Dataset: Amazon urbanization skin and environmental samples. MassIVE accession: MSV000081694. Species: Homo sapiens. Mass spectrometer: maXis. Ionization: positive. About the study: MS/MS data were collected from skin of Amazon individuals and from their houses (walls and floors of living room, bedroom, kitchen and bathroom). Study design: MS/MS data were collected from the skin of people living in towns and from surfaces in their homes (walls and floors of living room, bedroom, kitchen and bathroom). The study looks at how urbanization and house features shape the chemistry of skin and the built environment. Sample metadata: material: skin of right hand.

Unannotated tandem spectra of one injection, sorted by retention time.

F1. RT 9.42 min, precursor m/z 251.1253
(80.9459,33)
(95.0874,38)
(119.0635,4)
(124.0898,21)
(129.1318,11)
(137.0553,36)
(138.9072,30)
(152.0811,33)
(157.0988,25)
(172.0952,28)
(191.1217,20)
(192.1317,35)
(205.0884,29)
(208.0629,26)
(210.0723,26)
(210.0953,28)
(210.1155,29)
(211.0560,28)
(233.1038,43)
(233.1458,36)
(235.1663,30)
(246.1202,28)
(249.1487,24)
(251.1268,100)

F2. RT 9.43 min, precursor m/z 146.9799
(105.9542,49)
(106.9578,16)
(107.0709,21)
(115.8810,9)
(121.9643,19)
(122.9739,26)
(123.9653,61)
(124.0522,14)
(124.0743,18)
(128.9783,19)
(130.9592,17)
(132.9666,19)
(133.0606,12)
(133.9608,59)
(134.9630,35)
(146.9813,100)

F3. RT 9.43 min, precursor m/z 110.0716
(98.0117,15)
(99.9640,9)
(100.0932,9)
(100.1330,7)
(110.0708,100)

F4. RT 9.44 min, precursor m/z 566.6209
(101.0702,7)
(117.0912,8)
(123.1129,7)
(164.0390,8)
(178.1329,7)
(183.1105,8)
(193.1666,9)
(197.1158,8)
(217.1037,8)
(261.1134,7)
(263.2574,8)
(266.0518,8)
(276.2853,8)
(295.1248,8)
(296.3108,8)
(298.3432,14)
(400.7363,10)
(430.9058,9)
(441.3936,7)
(458.0634,11)
(519.9602,8)
(563.3387,9)
(563.4189,9)
(564.4548,9)
(564.4706,7)
(564.5366,7)
(564.6060,69)
(566.6205,100)

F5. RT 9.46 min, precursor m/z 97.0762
(97.0766,100)
(97.4025,11)

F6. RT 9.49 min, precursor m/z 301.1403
(90.9765,69)
(167.0858,71)
(175.0052,96)
(176.1142,68)
(209.1113,63)
(218.0891,78)
(219.1120,56)
(230.9721,62)
(232.0763,82)
(233.7724,68)
(245.0737,78)
(249.1459,85)
(261.1169,78)
(262.1169,59)
(264.1164,87)
(265.2711,85)
(282.1456,57)
(283.1721,60)
(284.1562,51)
(287.1636,65)
(299.2618,69)
(301.1411,100)

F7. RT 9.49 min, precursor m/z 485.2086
(90.9746,17)
(95.0817,21)
(143.1071,20)
(147.0702,25)
(172.0977,43)
(190.0543,17)
(221.1976,22)
(230.1028,18)
(233.1466,22)
(254.0997,100)
(255.0992,19)
(267.1557,20)
(305.1614,17)
(341.0630,17)
(345.0916,18)
(384.3749,20)
(411.0665,29)
(419.2614,18)
(441.1156,48)
(442.0375,22)
(442.1174,40)
(442.1491,29)
(444.1090,19)
(467.0688,20)
(481.2506,18)
(482.5622,20)
(483.3578,18)
(483.4002,27)

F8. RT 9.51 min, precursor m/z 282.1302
(80.9478,21)
(101.0591,54)
(109.0695,18)
(126.9700,20)
(151.0215,27)
(158.9659,31)
(160.0758,22)
(186.1094,57)
(187.1193,18)
(196.1708,22)
(200.1316,23)
(201.1276,18)
(202.1043,16)
(208.1004,38)
(214.1463,30)
(216.0971,15)
(219.2091,15)
(225.0133,25)
(227.0009,26)
(239.1349,33)
(241.1431,15)
(248.1019,22)
(252.1201,25)
(260.8566,15)
(264.1564,26)
(265.1479,30)
(266.1687,20)
(282.1317,100)

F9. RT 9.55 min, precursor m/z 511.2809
(142.9386,100)
(144.9358,11)
(163.1491,10)
(172.1006,15)
(186.1140,12)
(188.0915,16)
(209.1026,10)
(231.2198,10)
(252.1295,14)
(255.0549,13)
(265.1417,11)
(267.1597,18)
(268.1163,10)
(278.2784,14)
(279.1580,14)
(280.1920,11)
(284.3472,14)
(368.1823,13)
(394.2204,11)
(433.3238,11)
(442.1418,10)
(469.3400,13)
(493.4073,10)
(497.9886,12)
(508.5454,50)
(509.5495,21)
(509.5551,18)
(511.2790,40)

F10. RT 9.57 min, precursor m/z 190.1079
(87.0452,36)
(90.9784,10)
(122.9763,14)
(123.0888,13)
(130.0882,56)
(130.9639,15)
(131.0026,9)
(131.0640,16)
(133.0769,13)
(147.9492,11)
(148.0097,3)
(148.1306,10)
(150.0995,25)
(161.1064,10)
(165.9708,12)
(173.0823,10)
(173.1168,16)
(174.0991,14)
(176.1037,4)
(190.1057,100)

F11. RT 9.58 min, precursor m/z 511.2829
(85.1013,10)
(99.1191,12)
(127.0888,11)
(142.9377,100)
(175.0763,10)
(186.1133,9)
(191.1468,14)
(229.1960,11)
(238.1272,8)
(238.8426,9)
(239.2360,13)
(240.2441,11)
(254.1003,10)
(264.2813,9)
(267.1562,24)
(270.3159,16)
(281.1310,11)
(283.2288,9)
(307.1966,9)
(363.7859,10)
(408.2057,10)
(475.2986,9)
(491.4268,11)
(492.4498,9)
(494.4814,10)
(508.5477,39)
(509.2722,13)
(509.4156,10)

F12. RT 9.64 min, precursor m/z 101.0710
(100.0674,16)
(100.0873,14)
(100.1152,21)
(101.0704,100)
(101.1084,19)

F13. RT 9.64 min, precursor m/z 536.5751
(110.0997,7)
(117.9556,6)
(131.0798,7)
(176.0825,8)
(229.2108,6)
(239.2344,11)
(246.1298,7)
(250.1572,8)
(250.2500,8)
(255.0866,7)
(261.1746,6)
(267.7473,6)
(268.1248,6)
(269.2752,6)
(271.3076,7)
(274.8004,6)
(282.2824,7)
(282.3058,6)
(298.3432,11)
(299.3549,6)
(310.3300,6)
(366.7721,6)
(504.4755,8)
(522.4850,6)
(533.4100,9)
(533.4625,10)
(534.3479,7)
(536.5764,100)

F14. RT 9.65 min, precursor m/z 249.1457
(106.0653,72)
(123.0821,67)
(124.0830,63)
(138.1048,38)
(148.0845,54)
(162.9993,74)
(165.0668,72)
(172.0981,54)
(175.1077,90)
(177.1102,53)
(191.1549,95)
(203.1004,100)
(205.1427,39)
(207.1236,35)
(208.1147,67)
(213.8875,93)
(223.1652,52)

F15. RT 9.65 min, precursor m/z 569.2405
(99.0458,13)
(113.0585,17)
(158.9083,15)
(164.9216,92)
(166.9136,15)
(172.0928,13)
(175.1498,14)
(200.8981,24)
(202.8993,12)
(226.9500,14)
(228.1225,15)
(237.1004,13)
(280.2619,14)
(313.3316,15)
(332.3260,14)
(337.1565,12)
(360.2563,14)
(402.2743,15)
(481.1065,12)
(493.3763,12)
(497.2789,14)
(544.5063,14)
(566.3204,14)
(566.3630,13)
(566.4468,31)
(566.6204,100)
(567.1108,14)
(567.6206,77)

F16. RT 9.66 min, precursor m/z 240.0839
(87.0471,22)
(90.9764,6)
(124.0523,11)
(141.0241,14)
(158.0811,50)
(158.9509,9)
(159.0788,10)
(162.0919,12)
(172.0966,100)
(173.1036,8)
(174.0491,9)
(180.9113,5)
(182.1112,11)
(193.1004,16)
(194.0824,10)
(195.1224,14)
(197.0936,10)
(199.0999,18)
(199.1195,8)
(221.1118,19)
(221.2034,8)
(240.0831,55)

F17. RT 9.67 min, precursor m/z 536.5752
(113.1325,5)
(118.9704,5)
(141.1091,7)
(226.2168,6)
(235.2062,5)
(255.1057,5)
(267.2693,6)
(269.2818,7)
(270.2453,6)
(282.2758,5)
(284.1896,7)
(293.1269,5)
(305.2065,5)
(307.1750,7)
(310.3125,6)
(312.3274,6)
(331.2216,5)
(347.1664,6)
(359.3135,6)
(371.1638,6)
(411.0905,5)
(417.2892,5)
(489.8077,6)
(522.4824,5)
(533.4246,5)
(534.4324,5)
(534.8260,6)
(536.5751,100)

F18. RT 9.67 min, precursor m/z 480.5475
(80.9496,10)
(87.0453,12)
(172.1032,16)
(201.2375,9)
(207.0950,9)
(211.2065,20)
(213.1061,11)
(214.0242,9)
(226.9470,9)
(242.2875,11)
(251.1248,15)
(256.3010,13)
(267.1556,10)
(310.1899,11)
(315.1290,10)
(360.0224,11)
(381.0533,10)
(401.2166,9)
(402.3301,9)
(411.0934,24)
(412.1514,10)
(426.0874,14)
(433.0837,9)
(441.1124,44)
(442.1178,11)
(463.4167,10)
(478.7459,15)
(480.5497,100)

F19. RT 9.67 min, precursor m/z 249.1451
(80.9496,24)
(83.0197,31)
(125.0663,27)
(150.0969,21)
(158.0823,20)
(161.1087,27)
(163.0500,17)
(164.1384,16)
(166.9650,14)
(172.0909,32)
(173.0931,28)
(189.1153,30)
(190.0954,19)
(191.0285,24)
(193.1308,31)
(205.1199,17)
(207.1182,23)
(217.1886,26)
(249.1461,100)

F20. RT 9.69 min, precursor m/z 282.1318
(87.0434,40)
(90.9783,35)
(101.0583,39)
(102.0299,9)
(119.0485,27)
(150.0336,35)
(160.0909,30)
(172.0902,38)
(184.8905,37)
(186.1127,100)
(197.1243,24)
(200.1322,62)
(202.1015,23)
(205.0829,7)
(205.1313,33)
(220.1550,33)
(225.0967,28)
(240.9671,28)
(241.0782,23)
(241.1153,32)
(255.1089,23)
(263.1253,36)
(264.1615,45)
(265.1407,40)
(266.1330,35)
(267.0159,20)
(269.9249,14)
(282.1298,66)

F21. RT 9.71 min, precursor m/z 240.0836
(112.0756,21)
(138.1328,12)
(141.0974,22)
(153.0882,18)
(158.0813,81)
(158.9184,6)
(159.0763,19)
(172.0957,88)
(173.1016,19)
(177.1077,19)
(180.0609,14)
(199.0943,14)
(200.0042,10)
(216.9807,8)
(218.0245,21)
(221.1177,18)
(222.1240,17)
(222.1537,24)
(222.9693,11)
(240.0841,100)

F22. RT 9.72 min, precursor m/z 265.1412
(107.0874,10)
(126.1023,13)
(144.0815,17)
(173.0958,7)
(177.1050,9)
(190.0954,8)
(195.1169,11)
(203.1826,8)
(207.1168,15)
(207.1666,11)
(209.1314,11)
(222.1626,12)
(223.1207,9)
(224.0867,10)
(225.1297,10)
(226.0315,7)
(249.2055,8)
(263.2447,13)
(265.1400,100)

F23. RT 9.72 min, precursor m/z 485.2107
(87.0453,34)
(118.9704,41)
(158.9635,38)
(172.0975,100)
(194.0769,33)
(202.0705,31)
(207.0521,36)
(241.1493,35)
(251.1333,39)
(253.1412,35)
(254.1003,81)
(255.1057,49)
(256.1070,36)
(267.1655,37)
(288.9249,38)
(318.0085,35)
(389.1174,32)
(399.2298,33)
(411.0705,45)
(415.3341,36)
(441.1167,52)
(442.1212,38)
(443.1258,35)
(482.5070,34)
(482.5563,38)
(483.3130,32)
(483.5037,33)
(483.5509,32)

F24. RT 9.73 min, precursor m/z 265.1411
(95.0855,11)
(101.0603,11)
(105.9957,17)
(120.0440,9)
(123.1152,17)
(155.1193,12)
(164.1308,16)
(165.1051,8)
(184.8851,11)
(185.1177,12)
(186.1280,15)
(196.8620,11)
(197.0852,11)
(205.1227,16)
(205.1626,9)
(207.1293,13)
(208.1061,11)
(209.1140,12)
(213.1148,14)
(219.0913,8)
(221.1265,12)
(223.0939,11)
(224.1017,7)
(224.1404,14)
(245.0892,9)
(249.1443,10)
(250.1289,10)
(265.1411,100)

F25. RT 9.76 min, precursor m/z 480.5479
(123.1174,9)
(148.9810,7)
(163.0882,7)
(170.0749,7)
(179.1028,7)
(184.1263,7)
(205.0886,7)
(216.9309,9)
(220.0724,7)
(240.2702,7)
(248.0956,7)
(249.1395,7)
(251.1227,9)
(256.3010,11)
(257.3091,8)
(267.1548,9)
(270.3210,14)
(344.9991,7)
(365.2432,8)
(381.0654,8)
(411.1120,10)
(420.1409,7)
(426.0969,10)
(433.0920,7)
(441.0723,9)
(441.1143,18)
(478.3980,7)
(480.5497,100)

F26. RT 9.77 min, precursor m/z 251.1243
(114.9861,22)
(133.9957,15)
(151.0997,13)
(162.8115,12)
(165.0949,5)
(166.1183,11)
(167.0806,21)
(172.0964,29)
(173.1010,15)
(174.0964,10)
(185.0311,16)
(191.0642,16)
(192.0906,13)
(194.0658,5)
(208.1148,13)
(212.1378,13)
(216.0445,5)
(233.1447,19)
(235.1635,10)
(236.1096,22)
(237.1108,13)
(249.1520,15)
(251.1278,100)

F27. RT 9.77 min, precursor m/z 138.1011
(95.0665,15)
(97.0752,11)
(100.0515,16)
(105.0848,1)
(107.0483,11)
(121.0897,14)
(126.9700,9)
(138.1021,100)

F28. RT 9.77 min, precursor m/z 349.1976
(90.9821,26)
(96.9185,12)
(123.1152,25)
(162.9942,18)
(165.9236,14)
(195.1224,12)
(213.0016,15)
(213.1061,14)
(215.0755,18)
(217.0802,17)
(227.0249,12)
(265.1577,13)
(283.1683,16)
(289.1310,19)
(291.1934,18)
(293.0963,13)
(293.2359,13)
(294.1762,12)
(306.1102,13)
(307.2661,18)
(308.2671,17)
(333.1565,14)
(333.2110,20)
(335.0098,15)
(347.1403,13)
(347.1863,29)
(347.2183,13)
(349.2000,100)

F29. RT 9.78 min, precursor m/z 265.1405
(80.9460,9)
(82.9980,13)
(85.1013,13)
(98.0748,8)
(98.9826,14)
(131.0890,12)
(138.0955,9)
(151.0875,15)
(165.1171,13)
(166.1125,20)
(178.0959,7)
(181.1120,9)
(187.1221,16)
(198.0724,14)
(198.8596,14)
(205.0858,34)
(207.1251,12)
(208.1062,9)
(209.1243,15)
(219.1179,11)
(221.9818,16)
(236.0608,11)
(247.1259,12)
(247.1665,17)
(249.1396,8)
(265.1418,100)

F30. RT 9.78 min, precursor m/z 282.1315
(86.0558,25)
(88.0479,33)
(101.0623,28)
(145.1166,23)
(152.0837,41)
(182.0979,36)
(186.1100,100)
(187.1167,48)
(200.1230,83)
(206.0921,42)
(212.1495,23)
(216.0826,34)
(223.2158,28)
(235.1239,24)
(238.1056,30)
(240.1285,34)
(240.9678,28)
(242.1507,30)
(243.1355,30)
(247.1290,40)
(252.0507,8)
(265.1319,22)
(266.1169,24)
(266.1623,30)
(267.1525,39)
(280.3053,27)
(282.1308,89)

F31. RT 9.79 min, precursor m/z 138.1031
(80.9514,10)
(95.0701,8)
(111.0928,11)
(121.0754,12)
(124.1032,10)
(126.9722,14)
(135.0565,9)
(138.1027,100)

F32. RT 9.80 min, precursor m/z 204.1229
(83.0215,23)
(87.0443,31)
(91.0562,30)
(118.0658,16)
(122.0697,15)
(123.0645,10)
(124.0878,25)
(130.0826,23)
(131.0663,9)
(133.9760,24)
(134.0672,17)
(144.0982,17)
(145.0879,12)
(148.0846,18)
(149.0200,18)
(159.0914,16)
(160.1061,19)
(162.0085,24)
(162.0844,16)
(163.0895,29)
(164.0978,20)
(178.1225,26)
(181.9746,18)
(186.0983,14)
(187.1004,9)
(204.1208,100)

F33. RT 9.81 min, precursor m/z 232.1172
(87.0422,23)
(108.0545,23)
(124.0811,46)
(130.0826,24)
(138.1025,26)
(144.9467,25)
(147.9951,18)
(148.1088,23)
(149.0904,22)
(158.0799,18)
(159.0814,18)
(162.9994,28)
(172.0969,100)
(172.8475,5)
(173.0999,89)
(186.1091,31)
(187.0841,21)
(187.1031,24)
(190.0763,29)
(190.0997,29)
(190.1366,25)
(191.0643,25)
(214.0912,22)
(215.1631,19)
(216.1090,20)
(232.1153,66)

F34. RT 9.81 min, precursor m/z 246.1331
(87.0457,40)
(88.0480,30)
(107.9678,27)
(112.0799,32)
(123.0557,20)
(124.0862,58)
(148.0846,19)
(163.9577,29)
(165.1129,55)
(170.0750,29)
(172.0941,100)
(181.9719,32)
(186.1132,29)
(190.0818,23)
(198.9850,27)
(203.0864,39)
(204.0025,43)
(204.1247,21)

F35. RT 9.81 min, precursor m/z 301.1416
(80.9478,20)
(86.0982,22)
(90.9776,29)
(99.0419,32)
(113.0734,30)
(167.1013,32)
(179.1029,22)
(184.1939,28)
(185.0502,23)
(186.0956,31)
(189.9859,20)
(215.1135,22)
(215.1631,23)
(219.9929,17)
(232.8918,14)
(232.9767,21)
(235.1240,21)
(240.0855,14)
(242.1353,28)
(243.1634,19)
(245.0769,22)
(247.1666,16)
(265.1837,18)
(282.1624,20)
(283.1953,14)
(285.0988,29)
(299.1660,28)
(301.1440,100)

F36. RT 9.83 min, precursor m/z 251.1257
(82.9455,29)
(88.0461,25)
(165.1078,20)
(165.1436,36)
(166.0954,15)
(172.1086,36)
(178.0986,23)
(184.8961,38)
(190.9022,22)
(192.1514,39)
(193.0702,21)
(194.0826,16)
(208.0805,24)
(212.0164,21)
(223.9204,29)
(228.0957,32)
(234.1222,30)
(235.0936,28)
(235.1362,24)
(235.1576,36)
(238.1088,18)
(244.1565,22)
(249.1711,20)
(251.1279,100)

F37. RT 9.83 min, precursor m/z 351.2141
(80.9496,15)
(90.9761,13)
(97.1007,13)
(123.0910,17)
(136.1168,18)
(149.0977,13)
(158.9660,12)
(180.9435,11)
(198.8560,12)
(200.1337,12)
(215.0552,15)
(216.9242,34)
(221.1208,13)
(226.9549,15)
(235.0936,14)
(237.0761,17)
(250.1008,13)
(283.0581,18)
(292.1341,15)
(298.1864,14)
(306.1661,12)
(308.3197,15)
(327.0775,18)
(333.1713,16)
(333.2003,11)
(334.2972,11)
(349.1960,37)
(351.2133,100)

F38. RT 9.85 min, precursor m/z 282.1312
(101.0650,35)
(150.0581,7)
(151.0240,24)
(160.0809,24)
(173.0776,33)
(179.0364,24)
(197.1356,30)
(199.1112,8)
(200.1309,26)
(201.1306,27)
(208.0805,3)
(210.0928,31)
(211.1315,26)
(221.0499,29)
(223.1208,26)
(240.1502,17)
(240.9644,21)
(241.1309,14)
(241.1556,22)
(254.1351,18)
(265.1417,34)
(267.1233,22)
(280.3087,22)
(282.1319,100)

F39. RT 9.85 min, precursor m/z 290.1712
(116.0525,70)
(136.1191,65)
(150.1019,88)
(152.1181,70)
(155.0451,46)
(182.9655,56)
(186.1191,100)
(189.1483,57)
(199.1112,37)
(206.1178,19)
(206.1521,49)
(207.1381,49)
(208.0862,48)
(210.1620,59)
(217.1331,69)
(218.1567,61)
(223.1000,61)
(231.1475,46)
(244.0882,73)
(255.0455,51)
(288.1348,14)
(288.1618,56)
(288.2023,31)
(288.2867,36)

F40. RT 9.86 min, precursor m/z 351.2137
(80.9479,18)
(86.0595,17)
(90.9803,57)
(124.0368,21)
(145.0999,20)
(151.0949,13)
(167.1424,15)
(184.8853,16)
(196.1765,15)
(212.0946,13)
(212.1206,21)
(216.9230,53)
(226.9485,19)
(243.1727,17)
(254.0210,20)
(254.0957,19)
(284.1965,18)
(289.1785,19)
(290.1631,18)
(307.1688,25)
(310.3407,18)
(312.0803,16)
(321.3119,22)
(333.1978,33)
(335.1338,21)
(349.1934,30)
(349.2553,17)
(351.2125,100)

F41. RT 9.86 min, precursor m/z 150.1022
(80.9479,18)
(107.0710,14)
(108.0566,20)
(109.1028,27)
(110.0705,14)
(123.0557,29)
(133.0774,41)
(134.0695,18)
(136.1006,19)
(150.1003,100)

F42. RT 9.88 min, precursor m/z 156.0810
(96.0827,8)
(138.0674,12)
(141.0950,8)
(156.0814,100)

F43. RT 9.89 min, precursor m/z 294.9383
(86.0576,39)
(90.9757,66)
(121.0657,28)
(148.0894,36)
(155.1044,26)
(156.1138,44)
(156.1734,7)
(158.9641,70)
(165.1052,31)
(172.0938,27)
(181.0986,27)
(194.0797,23)
(213.1119,27)
(226.9530,100)
(227.9593,29)
(233.1557,27)
(236.1463,19)
(246.2796,14)
(252.1328,28)
(254.0970,43)
(256.2629,29)
(257.1133,44)
(279.1381,28)
(293.1440,27)
(293.1781,27)
(293.2111,25)

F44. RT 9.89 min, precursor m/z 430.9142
(96.9244,22)
(125.1308,26)
(156.1387,21)
(158.9664,62)
(181.1360,26)
(184.8825,25)
(208.8870,17)
(209.1543,16)
(219.0826,19)
(226.9523,100)
(239.1195,21)
(255.0581,17)
(275.9981,16)
(287.1467,23)
(314.9667,16)
(315.1926,20)
(333.1820,19)
(344.2315,18)
(357.1613,19)
(365.0571,22)
(373.1583,16)
(373.2312,25)
(404.1627,17)
(412.2645,17)
(415.2449,19)
(429.2141,17)
(429.3152,35)
(429.3971,39)

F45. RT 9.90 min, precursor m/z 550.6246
(101.0703,18)
(102.0761,14)
(125.1019,19)
(180.8926,15)
(226.9470,13)
(239.2297,14)
(252.2622,17)
(264.2677,21)
(267.2727,14)
(282.2793,20)
(299.3512,13)
(312.3155,20)
(319.1546,14)
(323.1485,16)
(323.2307,15)
(325.2354,20)
(328.9172,17)
(335.1918,18)
(439.2455,14)
(453.9373,18)
(517.5064,19)
(518.4946,19)
(536.5093,26)
(544.3672,13)
(548.1915,13)
(548.3196,14)
(548.8370,25)
(550.6263,100)

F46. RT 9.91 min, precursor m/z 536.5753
(119.0896,10)
(153.0880,8)
(155.0078,7)
(184.8850,8)
(194.9391,8)
(240.2300,9)
(251.2589,7)
(252.2643,10)
(262.2531,12)
(262.9220,7)
(263.1638,7)
(264.2690,18)
(267.1652,9)
(267.2674,8)
(272.2652,8)
(284.2911,7)
(298.3422,8)
(307.1567,11)
(309.1682,9)
(312.3223,10)
(479.2068,7)
(496.0558,7)
(517.2889,9)
(518.4869,26)
(519.4960,14)
(534.4200,10)
(534.6418,11)
(536.5768,100)

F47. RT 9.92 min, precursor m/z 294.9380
(90.9766,36)
(99.1012,20)
(103.1353,14)
(112.0840,19)
(158.9637,57)
(167.0754,14)
(168.0533,16)
(172.1005,20)
(199.0773,23)
(200.1165,18)
(204.1386,16)
(210.0925,22)
(214.1230,18)
(226.9504,100)
(237.1370,17)
(238.0931,19)
(239.1557,19)
(248.1268,18)
(249.1393,22)
(253.1659,24)
(254.1475,16)
(255.0897,20)
(265.2563,16)
(278.1589,18)
(293.1421,23)
(293.1774,18)
(293.1838,16)
(293.2128,19)

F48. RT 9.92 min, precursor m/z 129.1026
(87.0452,51)
(118.9725,67)
(129.1001,100)

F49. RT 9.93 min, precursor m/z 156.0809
(83.0505,4)
(96.0787,4)
(98.0964,5)
(101.0702,6)
(128.0565,4)
(156.0814,100)

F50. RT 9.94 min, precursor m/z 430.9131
(90.9764,28)
(158.9656,48)
(182.8954,11)
(185.1014,17)
(198.0744,16)
(212.1465,12)
(226.9518,100)
(227.9544,10)
(236.1065,13)
(265.0637,10)
(265.1511,14)
(277.1883,14)
(294.9395,12)
(297.0989,12)
(299.1895,15)
(303.1572,12)
(305.1439,12)
(306.8932,13)
(311.3008,14)
(316.1780,10)
(321.1358,13)
(362.9290,21)
(363.9372,11)
(386.1854,13)
(388.1531,14)
(429.2350,12)
(429.3187,16)
(429.3578,14)

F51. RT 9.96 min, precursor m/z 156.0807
(97.0752,5)
(112.0882,9)
(115.0906,7)
(129.0687,7)
(141.0666,4)
(145.1836,5)
(156.0811,100)
